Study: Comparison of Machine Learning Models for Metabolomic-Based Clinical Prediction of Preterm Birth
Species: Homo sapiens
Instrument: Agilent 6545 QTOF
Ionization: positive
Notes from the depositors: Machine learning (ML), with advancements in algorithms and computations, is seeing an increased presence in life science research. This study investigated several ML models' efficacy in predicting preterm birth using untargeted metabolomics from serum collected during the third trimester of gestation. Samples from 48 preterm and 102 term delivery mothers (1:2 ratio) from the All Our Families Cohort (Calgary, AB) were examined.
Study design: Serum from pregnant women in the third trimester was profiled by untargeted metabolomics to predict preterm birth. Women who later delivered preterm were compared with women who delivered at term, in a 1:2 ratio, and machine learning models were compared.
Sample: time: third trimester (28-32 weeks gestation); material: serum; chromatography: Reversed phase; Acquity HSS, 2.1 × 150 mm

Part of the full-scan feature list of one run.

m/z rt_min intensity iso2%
189.123 1.98 7.9e2 -
145.035 1.98 6.7e2 -
69.994 1.98 5.7e2 -
99.033 1.98 6.7e2 -
100.075 1.99 2.0e3 -
250.128 1.99 6.7e2 -
159.076 1.99 6.3e2 -
192.032 1.99 5.4e2 -
303.104 1.99 6.6e2 -
181.058 2.00 1.7e3 -
139.033 2.01 2.2e3 -
232.118 2.02 1.1e3 -
277.058 2.02 7.3e2 -
93.010 2.02 6.4e2 -
172.133 2.02 1.1e3 -
124.544 2.02 6.5e2 -
113.523 2.03 1.6e3 -
182.078 2.03 1.4e3 -
273.093 2.03 9.6e2 -
223.082 2.03 6.1e2 -
154.047 2.03 2.1e3 -
247.071 2.03 7.9e2 -
249.096 2.04 6.5e2 -
245.063 2.04 5.4e2 -
212.089 2.04 4.0e3 -
183.062 2.04 1.2e3 -
228.573 2.05 1.6e3 -
253.117 2.05 5.2e2 -
234.133 2.06 3.3e3 -
440.173 2.06 9.0e2 -
184.094 2.06 7.9e2 -
201.073 2.07 1.2e3 -
162.091 2.07 9.3e2 -
88.075 2.07 7.3e2 -
239.077 2.08 1.4e3 -
181.133 2.09 9.1e2 -
83.085 2.10 8.8e2 -
188.127 2.11 9.7e2 -
262.127 2.12 1.2e3 -
144.048 2.13 8.2e2 -
159.064 2.13 5.4e2 -
122.096 2.14 1.2e3 -
198.074 2.16 8.1e2 -
187.093 2.18 9.3e2 -
289.124 2.18 1.1e3 -
168.063 2.19 3.2e3 -
191.078 2.19 1.0e3 -
227.052 2.20 2.1e3 -
190.105 2.21 1.6e3 -
101.060 2.22 1.0e3 -
98.518 2.23 2.0e3 -
299.047 2.23 1.5e3 -
99.044 2.24 3.4e3 -
166.047 2.24 8.5e2 -
212.000 2.24 8.1e2 -
232.088 2.24 5.5e2 -
124.028 2.24 4.0e3 -
277.065 2.24 1.2e3 -
136.028 2.24 9.3e2 -
247.048 2.25 3.0e3 -
196.028 2.25 5.8e2 -
171.062 2.26 3.1e3 -
139.036 2.26 2.9e3 -
240.083 2.26 8.4e2 -
267.133 2.26 7.8e2 -
263.020 2.26 5.8e2 -
98.059 2.29 6.0e2 -
81.520 2.30 1.1e3 -
204.123 2.30 1.3e3 -
247.128 2.32 3.2e3 -
143.067 2.34 3.9e3 -
214.076 2.35 9.2e2 -
203.088 2.36 3.7e3 -
214.117 2.37 6.4e2 -
152.069 2.38 1.2e3 -
127.039 2.38 9.6e2 -
149.020 2.39 2.7e3 -
228.969 2.39 5.6e2 -
155.068 2.40 5.5e2 -
61.007 2.41 1.1e3 -
489.228 2.41 5.4e2 -
122.964 2.43 9.2e2 -
242.099 2.44 8.7e2 -
188.127 2.44 5.8e2 -
157.096 2.45 3.6e3 -
111.091 2.45 2.3e3 -
217.097 2.46 9.1e2 -
279.100 2.46 8.7e2 -
202.143 2.46 1.2e3 -
136.075 2.46 7.6e2 -
104.008 2.46 7.2e2 -
90.008 2.46 6.2e2 -
163.034 2.48 1.8e3 -
209.092 2.48 4.0e3 -
138.091 2.48 3.3e3 -
195.082 2.49 2.5e3 -
187.094 2.50 3.6e3 -
334.172 2.50 8.1e2 -
215.052 2.50 7.8e2 -
169.047 2.51 2.2e3 -
